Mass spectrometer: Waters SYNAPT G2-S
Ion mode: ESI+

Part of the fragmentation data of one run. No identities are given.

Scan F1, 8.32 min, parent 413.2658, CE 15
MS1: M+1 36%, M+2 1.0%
"Mass","RelativeIntensity"
"159.0653","63"
"171.0072","49"
"189.8694","55"
"197.9412","46"
"204.8405","58"
"214.9203","39"
"218.8924","47"
"239.1378","46"
"246.8346","39"
"248.8282","69"
"249.8096","66"
"257.8463","54"
"258.1436","61"
"265.8028","64"
"276.8516","39"
"277.0390","59"
"282.8201","46"
"288.8102","37"
"293.8349","61"
"304.7724","39"
"307.3308","100"
"309.8033","47"
"314.8517","41"
"355.2415","42"
"356.7673","47"
"358.9984","59"
"384.6534","92"
"398.7750","59"

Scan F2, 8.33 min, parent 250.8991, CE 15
"Mass","RelativeIntensity"
"117.9200","10"
"130.9247","13"
"132.9023","97"
"132.9064","70"
"133.1489","12"
"133.9139","11"
"134.9098","9"
"138.0574","11"
"148.9100","9"
"149.9063","100"
"150.9060","58"
"150.9182","18"
"151.9195","11"
"165.9224","14"
"167.9174","68"
"169.9171","15"
"171.9251","9"
"173.0970","25"
"173.9984","11"
"189.8302","9"
"191.9142","11"
"191.9442","11"
"192.9044","9"
"192.9317","13"
"192.9827","8"
"208.1690","10"
"213.0533","11"
"249.1444","9"

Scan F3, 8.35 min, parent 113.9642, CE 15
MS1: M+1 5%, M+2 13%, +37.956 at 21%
"Mass","RelativeIntensity"
"109.9784","74"
"111.1587","100"

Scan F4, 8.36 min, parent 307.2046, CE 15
"Mass","RelativeIntensity"
"101.0488","3"
"114.9531","4"
"116.1082","4"
"136.9866","3"
"155.8810","5"
"174.0132","5"
"174.0177","4"
"183.0204","4"
"187.8804","3"
"207.0090","4"
"207.8799","5"
"208.8855","3"
"209.8738","100"
"209.9418","4"
"210.8744","8"
"210.8831","20"
"222.9041","6"
"226.9014","4"
"226.9158","6"
"227.8812","12"
"244.9260","4"
"245.8946","7"
"250.9017","34"
"260.8979","5"

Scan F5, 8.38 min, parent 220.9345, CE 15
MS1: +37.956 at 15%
"Mass","RelativeIntensity"
"103.0527","59"
"132.9051","52"
"138.9620","41"
"163.0536","100"
"177.0896","34"
"191.8031","34"
"193.0987","55"
"195.0664","46"
"202.0467","34"
"209.0308","50"

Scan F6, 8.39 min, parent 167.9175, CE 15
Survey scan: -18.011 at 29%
"Mass","RelativeIntensity"
"112.9235","81"
"112.9538","100"
"115.0559","68"
"122.9912","54"
"130.0097","54"
"138.9851","79"

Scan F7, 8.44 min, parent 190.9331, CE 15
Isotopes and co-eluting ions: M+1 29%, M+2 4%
"Mass","RelativeIntensity"
"104.9568","13"
"105.0727","11"
"107.0508","100"
"121.0467","13"
"132.9042","32"
"135.0452","10"
"150.9715","24"
"157.0795","10"
"166.2045","35"
"185.0259","12"

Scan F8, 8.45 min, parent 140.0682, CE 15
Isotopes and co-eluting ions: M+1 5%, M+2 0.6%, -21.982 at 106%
"Mass","RelativeIntensity"
"140.0707","100"

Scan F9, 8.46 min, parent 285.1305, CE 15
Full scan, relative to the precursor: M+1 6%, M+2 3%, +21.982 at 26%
"Mass","RelativeIntensity"
"108.9596","11"
"113.9749","15"
"123.0449","21"
"127.8767","17"
"137.9722","14"
"139.9915","11"
"147.9964","19"
"149.9321","34"
"150.9946","14"
"153.0264","12"
"170.9259","11"
"174.8593","32"
"180.9211","19"
"181.9613","15"
"183.1189","23"
"192.8651","21"
"203.1519","15"
"206.8624","16"
"208.9018","11"
"209.8735","100"
"225.8806","12"
"227.0114","25"
"227.8827","49"
"227.9242","12"
"238.9955","12"
"246.0316","18"
"250.8965","17"
"275.0681","18"

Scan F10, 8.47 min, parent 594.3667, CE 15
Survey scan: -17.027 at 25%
"Mass","RelativeIntensity"
"133.0905","100"
"238.0517","37"
"251.1028","31"
"252.0494","31"
"253.7216","81"
"276.8579","45"
"336.7940","45"
"352.8323","37"
"376.7772","34"
"380.8587","42"
"406.7494","53"
"413.7469","35"
"425.1788","35"
"433.7482","39"
"446.8241","47"
"463.8384","39"
"474.1563","40"
"492.4962","37"
"553.3520","37"
"553.6841","56"
"562.3596","81"
"562.7876","63"
"568.1014","65"
"575.7414","53"
"577.3337","54"
"577.3425","56"
"589.2353","45"
"589.3358","52"

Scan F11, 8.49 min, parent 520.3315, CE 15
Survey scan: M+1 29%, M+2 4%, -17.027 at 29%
"Mass","RelativeIntensity"
"119.9552","35"
"133.0877","88"
"137.8781","41"
"145.9252","79"
"195.1223","43"
"199.0710","49"
"209.8264","53"
"249.9926","43"
"295.6996","76"
"299.7497","39"
"304.8303","49"
"319.2479","38"
"357.8503","89"
"360.8804","36"
"372.1242","44"
"381.2053","42"
"382.1136","46"
"384.0312","46"
"391.9174","40"
"400.9425","36"
"414.8860","36"
"433.2333","100"
"455.7233","49"
"467.5595","44"
"475.0990","50"
"482.9818","49"
"503.2596","67"
"503.2942","47"

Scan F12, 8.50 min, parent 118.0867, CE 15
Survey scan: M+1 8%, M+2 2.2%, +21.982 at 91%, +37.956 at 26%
"Mass","RelativeIntensity"
"101.1697","72"
"118.0875","100"

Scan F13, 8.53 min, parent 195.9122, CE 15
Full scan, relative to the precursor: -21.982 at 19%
"Mass","RelativeIntensity"
"106.9559","12"
"107.0508","51"
"113.9666","20"
"116.9866","33"
"117.9336","12"
"120.9513","17"
"121.9560","14"
"122.9475","21"
"134.9440","12"
"136.9352","17"
"136.9689","30"
"136.9740","96"
"138.9524","100"
"138.9680","22"
"154.9828","40"
"155.0564","14"
"156.9762","14"
"157.0921","18"
"182.9260","16"
"187.0584","17"
"194.0808","21"

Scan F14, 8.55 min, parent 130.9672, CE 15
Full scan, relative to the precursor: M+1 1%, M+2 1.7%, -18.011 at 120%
"Mass","RelativeIntensity"
"101.8191","49"
"107.0226","100"
"107.6617","64"
"107.7233","29"
"110.8211","25"
"121.3790","55"
"122.3876","78"

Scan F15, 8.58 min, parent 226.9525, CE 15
"Mass","RelativeIntensity"
"105.9572","53"
"127.8671","12"
"132.0132","17"
"132.9045","75"
"133.9039","15"
"140.9166","14"
"142.9513","15"
"145.1016","18"
"148.9097","17"
"149.9054","100"
"149.9653","15"
"150.9142","20"
"154.9956","21"
"156.8951","20"
"157.8980","26"
"167.9149","18"
"167.9199","16"
"168.9143","12"
"171.9505","13"
"185.0408","18"
"190.9363","35"
"192.9287","18"
"200.9436","13"

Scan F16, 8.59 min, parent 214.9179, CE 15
"Mass","RelativeIntensity"
"109.0555","53"
"114.9506","39"
"116.9449","31"
"132.9415","33"
"142.9063","59"
"147.9939","98"
"148.0628","39"
"150.9109","75"
"152.8035","29"
"158.9282","92"
"160.9312","69"
"170.0895","29"
"171.0914","29"
"173.1300","100"
"190.0646","47"
"200.0573","55"
"209.8720","37"

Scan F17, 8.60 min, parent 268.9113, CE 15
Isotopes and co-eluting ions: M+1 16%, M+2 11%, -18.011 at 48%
"Mass","RelativeIntensity"
"109.8439","54"
"111.0124","54"
"119.0177","44"
"130.9290","43"
"132.9064","89"
"136.0643","35"
"139.9621","35"
"140.9136","78"
"147.9951","43"
"148.0193","83"
"148.9223","43"
"157.8903","39"
"158.0828","39"
"160.8851","31"
"165.8929","52"
"168.9243","54"
"169.8742","39"
"172.9245","39"
"180.9183","39"
"187.8505","52"
"198.9311","70"
"206.9028","35"
"210.8845","35"
"216.0883","33"
"216.0980","43"
"222.9209","100"
"226.9075","30"
"228.8921","43"

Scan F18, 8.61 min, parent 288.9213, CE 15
"Mass","RelativeIntensity"
"107.9832","32"
"120.9700","33"
"122.9952","42"
"130.0523","43"
"130.9218","45"
"136.9692","35"
"139.9046","42"
"147.0940","29"
"148.9359","100"
"156.9105","47"
"157.8987","50"
"162.8806","38"
"165.0055","62"
"168.9208","65"
"172.8584","30"
"184.8818","58"
"197.9697","38"
"207.8727","33"
"208.8604","48"
"212.8745","38"
"219.8987","32"
"221.9039","45"
"226.8993","32"
"230.8702","37"
"232.8869","40"
"244.1492","45"
"247.0514","32"
"265.8314","43"

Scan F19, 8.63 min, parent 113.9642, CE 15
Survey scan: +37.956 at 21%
"Mass","RelativeIntensity"
"101.0466","100"
"109.7207","79"
"110.2638","64"

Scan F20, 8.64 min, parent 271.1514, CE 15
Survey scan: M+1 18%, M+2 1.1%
"Mass","RelativeIntensity"
"114.9202","45"
"115.0562","45"
"115.8383","60"
"128.1156","70"
"128.9115","40"
"132.9017","45"
"135.0043","49"
"136.9993","48"
"138.9874","64"
"140.9598","100"
"145.1025","57"
"152.9277","47"
"158.9303","47"
"159.0603","43"
"164.9961","51"
"169.0791","70"
"172.8669","59"
"173.8742","62"
"184.8960","57"
"187.8814","49"
"201.7746","83"
"202.1344","81"
"210.8421","51"
"211.8838","49"
"212.1897","45"
"216.0016","70"
"223.0521","45"
"242.1187","55"

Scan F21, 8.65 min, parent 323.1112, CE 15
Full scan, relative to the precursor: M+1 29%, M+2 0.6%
"Mass","RelativeIntensity"
"155.8811","63"
"158.8779","57"
"173.8943","49"
"176.2294","33"
"177.9654","35"
"182.9053","63"
"192.0232","35"
"199.0806","55"
"205.0861","43"
"207.8814","70"
"209.8718","39"
"210.1504","39"
"218.8711","90"
"222.8716","43"
"225.8823","45"
"228.8839","55"
"228.9102","33"
"229.8686","41"
"235.0520","67"
"235.8885","84"
"246.8517","47"
"258.9186","47"
"263.8610","43"
"264.8318","41"
"265.9142","41"
"272.8521","100"
"282.8748","53"
"289.7515","41"

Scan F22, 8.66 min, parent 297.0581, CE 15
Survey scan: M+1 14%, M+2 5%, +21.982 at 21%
"Mass","RelativeIntensity"
"109.8719","22"
"112.9207","22"
"120.9797","27"
"130.9238","19"
"136.9686","23"
"149.9445","18"
"152.0264","18"
"158.9247","29"
"159.0541","20"
"162.9221","21"
"168.8916","18"
"171.8570","100"
"172.8583","18"
"172.8665","21"
"173.8670","45"
"182.1521","19"
"196.0895","26"
"199.0077","20"
"200.0002","18"
"200.8848","39"
"209.1192","29"
"210.8658","18"
"221.8377","36"
"223.8775","22"
"248.2982","19"
"251.8703","21"
"257.9796","27"
"265.1265","29"

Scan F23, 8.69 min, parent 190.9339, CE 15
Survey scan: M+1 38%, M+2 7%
"Mass","RelativeIntensity"
"100.0933","12"
"102.0709","14"
"104.9602","14"
"107.0477","60"
"107.0510","39"
"110.9651","33"
"114.9531","19"
"119.9022","24"
"122.9855","21"
"132.9042","14"
"134.0388","20"
"135.0439","100"
"135.1247","13"
"135.8197","13"
"148.0773","15"
"151.8671","21"
"152.9166","13"
"175.0578","26"
"176.0608","15"

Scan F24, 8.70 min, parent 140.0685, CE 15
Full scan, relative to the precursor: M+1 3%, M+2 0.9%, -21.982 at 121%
"Mass","RelativeIntensity"
"100.9553","100"
"140.0677","47"

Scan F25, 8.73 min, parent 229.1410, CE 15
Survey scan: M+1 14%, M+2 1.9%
"Mass","RelativeIntensity"
"128.9451","11"
"130.9103","9"
"130.9290","39"
"132.9034","100"
"133.0516","9"
"133.9023","9"
"146.9124","9"
"146.9442","8"
"150.9125","9"
"152.0610","15"
"168.9261","9"
"183.0769","15"
"194.9565","11"
"202.1090","21"
"207.9704","12"
"214.9519","11"
"229.1446","19"

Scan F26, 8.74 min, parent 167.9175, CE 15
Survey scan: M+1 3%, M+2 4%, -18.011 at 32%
"Mass","RelativeIntensity"
"110.0091","100"
"112.9580","89"
"113.9642","79"
"120.9747","79"
"136.9711","79"

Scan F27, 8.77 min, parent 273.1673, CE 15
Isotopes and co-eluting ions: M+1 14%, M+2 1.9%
"Mass","RelativeIntensity"
"102.9665","34"
"111.8690","77"
"121.9821","47"
"122.0546","34"
"128.9093","28"
"129.8805","69"
"130.8985","38"
"132.9045","98"
"136.9719","93"
"144.8702","100"
"153.0400","38"
"154.9833","41"
"155.8592","30"
"164.9238","36"
"170.8620","33"
"170.8695","37"
"171.8792","26"
"172.8610","66"
"176.9366","31"
"184.8639","27"
"189.8801","26"
"190.0766","38"
"190.8699","41"
"197.0112","63"
"201.8698","28"
"235.0475","41"
"241.8661","28"
"263.2383","39"

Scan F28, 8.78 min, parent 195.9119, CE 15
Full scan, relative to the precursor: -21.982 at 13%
"Mass","RelativeIntensity"
"108.9588","15"
"109.0418","44"
"118.9748","12"
"120.9400","16"
"120.9532","16"
"130.0674","19"
"134.9402","13"
"135.0598","21"
"136.0492","21"
"136.9695","72"
"136.9765","36"
"138.9514","100"
"138.9652","37"
"144.0009","17"
"144.8191","47"
"152.1907","63"
"154.9803","35"
"155.9828","21"
"155.9867","39"
"156.9661","17"
"156.9755","13"
"156.9990","19"
"158.1849","13"
"165.9746","15"
"169.0832","13"
"174.9876","14"
"178.0546","27"
"179.1583","13"

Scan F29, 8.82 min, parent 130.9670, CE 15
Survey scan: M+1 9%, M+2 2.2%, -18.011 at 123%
"Mass","RelativeIntensity"
"118.2262","79"
"122.2362","100"
"127.6948","92"

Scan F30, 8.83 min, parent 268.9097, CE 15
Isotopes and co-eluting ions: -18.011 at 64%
"Mass","RelativeIntensity"
"101.9558","34"
"102.9795","26"
"110.9060","26"
"112.9023","48"
"120.9091","40"
"128.0614","41"
"132.9080","28"
"145.9089","28"
"158.8906","26"
"159.0638","28"
"166.0090","29"
"166.9333","74"
"178.9041","43"
"190.8871","36"
"190.8941","33"
"192.8740","34"
"196.9322","33"
"197.8933","62"
"198.9269","34"
"202.8783","29"
"202.9955","31"
"208.9000","26"
"224.0646","79"
"225.0210","33"
"226.9294","33"
"228.8955","52"
"238.8887","50"
"254.8713","100"

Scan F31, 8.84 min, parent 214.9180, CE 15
"Mass","RelativeIntensity"
"117.0694","29"
"118.9187","32"
"136.9060","28"
"143.9719","75"
"147.9988","47"
"149.9084","51"
"151.0565","30"
"158.2081","26"
"159.0939","33"
"168.9252","100"
"171.8565","37"
"174.0141","56"

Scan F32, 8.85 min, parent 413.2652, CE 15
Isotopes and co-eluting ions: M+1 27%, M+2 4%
"Mass","RelativeIntensity"
"128.8936","56"
"164.9280","50"
"207.2555","47"
"212.0903","42"
"238.8414","35"
"249.8372","100"
"257.9223","62"
"263.8385","39"
"266.1307","33"
"267.8467","33"
"273.8480","30"
"283.8225","55"
"286.8167","56"
"289.8996","38"
"310.8620","48"
"311.7939","32"
"311.8222","38"
"312.9331","47"
"327.2113","52"
"336.0496","53"
"351.7980","33"
"351.8306","36"
"360.1436","33"
"370.7722","38"
"390.1830","48"
"399.8416","36"
"408.2998","89"
"413.2604","47"

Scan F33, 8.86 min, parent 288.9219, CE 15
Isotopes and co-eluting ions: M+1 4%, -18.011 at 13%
"Mass","RelativeIntensity"
"110.0592","49"
"111.8944","47"
"113.8710","21"
"130.9253","27"
"136.9712","100"
"140.9615","22"
"152.9015","22"
"165.0180","30"
"181.9432","37"
"197.0102","32"
"200.9296","21"
"203.9743","26"
"204.8311","33"
"211.8689","40"
"212.1261","29"
"214.8242","23"
"226.8742","21"
"227.8847","21"
"229.8656","40"
"229.8714","26"
"234.9512","20"
"239.1219","27"
"249.0232","25"
"249.1041","31"
"249.8754","41"
"256.8224","31"
"271.1472","97"
"283.8386","41"

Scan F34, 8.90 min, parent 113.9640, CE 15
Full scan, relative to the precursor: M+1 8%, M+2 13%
"Mass","RelativeIntensity"
"112.9804","100"

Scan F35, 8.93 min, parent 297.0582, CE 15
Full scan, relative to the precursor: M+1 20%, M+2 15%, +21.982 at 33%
"Mass","RelativeIntensity"
"125.9083","40"
"127.8849","40"
"130.9248","56"
"132.9042","37"
"132.9188","24"
"132.9445","28"
"137.0257","31"
"137.9775","48"
"140.9182","62"
"140.9226","46"
"147.9992","54"
"159.0934","37"
"170.0713","39"
"171.8568","28"
"189.8701","84"
"192.8720","71"
"193.8892","26"
"194.9070","100"
"205.8633","27"
"207.8810","40"
"210.8944","32"
"212.1200","45"
"213.0566","34"
"214.9171","49"
"241.1538","33"
"252.8801","38"
"261.7653","45"
"268.1061","39"

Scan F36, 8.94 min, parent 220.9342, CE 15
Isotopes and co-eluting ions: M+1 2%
"Mass","RelativeIntensity"
"104.9624","61"
"120.9532","100"
"129.9028","69"
"132.9042","72"
"133.9155","53"
"142.9043","44"
"143.0726","97"
"150.0375","89"
"151.9243","100"
"152.0342","42"
"153.9403","44"
"165.0204","56"
"174.9074","64"
"193.0957","50"

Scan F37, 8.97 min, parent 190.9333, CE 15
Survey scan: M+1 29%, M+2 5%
"Mass","RelativeIntensity"
"106.9605","15"
"107.0489","100"
"112.9573","12"
"115.0531","16"
"116.9299","27"
"117.0699","18"
"132.9049","71"
"134.8396","13"
"134.9818","13"
"135.0469","65"
"138.9683","17"
"147.0939","16"
"150.9150","38"
"152.0402","13"
"152.9050","14"
"160.0810","23"
"160.0924","15"
"167.1113","18"

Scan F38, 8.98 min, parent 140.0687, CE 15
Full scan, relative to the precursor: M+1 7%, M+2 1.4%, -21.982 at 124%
"Mass","RelativeIntensity"
"100.9586","88"
"101.9596","100"
"140.0692","62"

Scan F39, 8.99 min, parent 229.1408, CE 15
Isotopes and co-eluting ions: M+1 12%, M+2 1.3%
"Mass","RelativeIntensity"
"112.8992","8"
"132.9032","58"
"132.9304","9"
"139.0561","18"
"140.9163","10"
"145.9128","16"
"147.9090","14"
"149.0059","14"
"149.9064","13"
"149.9117","25"
"150.9121","100"
"159.1149","19"
"164.9222","10"
"168.9264","21"
"172.8636","15"
"188.0602","18"
"190.1399","11"
"197.0720","16"
"201.0478","19"
"212.9711","12"
"229.1401","14"

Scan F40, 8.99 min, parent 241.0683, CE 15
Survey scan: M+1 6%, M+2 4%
"Mass","RelativeIntensity"
"116.9986","36"
"117.0031","48"
"125.0787","65"
"133.9124","100"
"144.9047","53"
"149.9047","35"
"150.9152","80"
"155.8598","69"
"156.8869","57"
"159.8943","71"
"160.0672","41"
"160.9881","37"
"162.9393","100"
"172.0845","35"
"180.9054","31"
"187.8547","35"
"193.8982","33"
"201.9231","31"
"218.8116","59"
"222.9042","45"

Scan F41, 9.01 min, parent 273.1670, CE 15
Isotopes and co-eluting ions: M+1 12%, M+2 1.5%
"Mass","RelativeIntensity"
"102.8597","3"
"120.9797","2"
"136.9733","4"
"140.8662","2"
"142.9318","2"
"143.0919","3"
"144.8680","6"
"147.9137","3"
"149.9064","3"
"172.9538","2"
"188.0812","3"
"190.8790","2"
"191.8405","3"
"192.2071","4"
"194.9070","5"
"199.0062","5"
"199.0337","3"
"200.1401","2"
"211.1278","2"
"217.0050","2"
"217.0366","6"
"218.8763","5"
"235.0504","4"
"238.8719","2"
"243.2355","6"
"252.9177","2"
"258.9946","4"
"273.1678","100"

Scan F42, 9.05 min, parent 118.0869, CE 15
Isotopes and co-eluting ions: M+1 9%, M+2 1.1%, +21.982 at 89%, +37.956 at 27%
"Mass","RelativeIntensity"
"118.0859","100"

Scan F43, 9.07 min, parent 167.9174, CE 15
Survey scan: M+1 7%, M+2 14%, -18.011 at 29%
"Mass","RelativeIntensity"
"112.9553","100"
"113.9661","21"
"122.0597","24"
"138.9891","23"
"152.0271","18"

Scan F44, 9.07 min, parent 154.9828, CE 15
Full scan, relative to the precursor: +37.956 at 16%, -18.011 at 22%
"Mass","RelativeIntensity"
"104.9754","100"
"129.0697","89"

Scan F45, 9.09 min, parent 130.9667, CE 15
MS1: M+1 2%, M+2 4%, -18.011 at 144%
"Mass","RelativeIntensity"
"101.2224","100"
"103.0224","52"
"107.7536","52"
"119.5950","52"
"125.5654","79"

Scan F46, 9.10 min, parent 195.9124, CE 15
"Mass","RelativeIntensity"
"108.9596","15"
"109.0781","8"
"110.9742","10"
"115.0574","8"
"115.9641","7"
"116.0626","9"
"118.1382","5"
"118.9641","5"
"124.9315","6"
"136.9737","100"
"137.9736","4"
"138.9504","9"
"138.9556","9"
"138.9642","8"
"138.9677","11"
"154.0759","5"
"154.9802","11"
"154.9849","15"
"155.9842","6"
"156.9800","7"
"167.0829","5"
"168.2078","4"
"169.0986","4"
"194.0991","5"

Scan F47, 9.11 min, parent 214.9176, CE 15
"Mass","RelativeIntensity"
"114.9531","31"
"118.9235","28"
"130.9219","17"
"130.9254","50"
"132.9068","62"
"139.0857","25"
"140.9144","64"
"140.9202","24"
"147.9950","100"
"148.9340","32"
"148.9973","34"
"152.9109","30"
"156.8883","28"
"163.0797","41"
"169.0749","44"
"171.0317","95"
"174.1279","39"
"174.9652","28"
"180.9859","30"

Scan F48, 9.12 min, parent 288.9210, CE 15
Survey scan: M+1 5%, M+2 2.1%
"Mass","RelativeIntensity"
"120.9772","51"
"137.0535","100"
"138.9891","43"
"141.0630","37"
"150.8202","39"
"154.9864","49"
"155.9665","75"
"176.9017","57"
"178.9042","39"
"180.8713","47"
"181.0123","43"
"184.8605","37"
"190.0766","76"
"202.8025","39"
"208.9538","39"
"209.8690","39"
"210.8934","59"
"212.8680","88"
"214.9236","35"
"219.0638","47"
"232.9806","45"
"234.0159","57"
"247.8858","37"
"251.0137","69"
"259.0005","35"
"271.1521","43"
"272.8905","43"
"272.9371","43"

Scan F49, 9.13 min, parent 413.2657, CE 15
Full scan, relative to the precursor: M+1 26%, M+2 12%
"Mass","RelativeIntensity"
"102.9687","48"
"140.0706","81"
"196.8922","95"
"202.9861","67"
"248.8956","88"
"249.8412","52"
"250.9119","90"
"251.8315","71"
"254.8250","69"
"254.8585","100"
"258.8263","83"
"258.8510","48"
"267.8014","60"
"267.8485","50"
"277.8649","69"
"279.2340","67"
"279.2780","48"
"281.8001","48"
"281.8931","50"
"288.7917","50"
"291.2146","57"
"293.8349","86"
"294.8205","76"
"301.1288","60"
"311.8338","50"
"317.8207","86"
"330.8238","64"
"339.8374","60"

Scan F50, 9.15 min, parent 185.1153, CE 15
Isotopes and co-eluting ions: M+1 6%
"Mass","RelativeIntensity"
"100.9580","37"
"105.0513","100"
"106.9614","38"
"107.0869","51"
"116.1148","49"
"118.9408","88"
"120.9785","34"
"122.9709","71"
"136.9717","98"
"136.9763","15"
"139.1076","51"
"140.9853","37"
"143.1821","54"
"144.8428","63"
"145.0771","54"
"150.8712","61"
"150.9075","34"
"154.9819","37"
"156.9279","54"
"158.0350","41"
"160.8174","56"
"165.9265","46"
"167.8551","34"
"171.1000","39"

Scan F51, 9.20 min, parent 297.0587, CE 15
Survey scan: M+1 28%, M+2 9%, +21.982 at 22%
"Mass","RelativeIntensity"
"123.0427","31"
"126.0519","31"
"132.0791","39"
"133.1034","90"
"136.0648","40"
"138.9891","58"
"147.9956","65"
"154.9846","38"
"155.9848","50"
"158.9278","69"
"162.9258","37"
"162.9442","32"
"163.0202","32"
"163.0956","40"
"174.0095","73"
"184.1037","71"
"184.9472","39"
"189.8678","60"
"194.8841","89"
"194.9066","39"
"195.9165","100"
"214.9171","42"
"215.0140","90"
"215.1402","76"
"222.8277","53"
"226.0325","42"
"255.8742","65"
"258.9494","69"
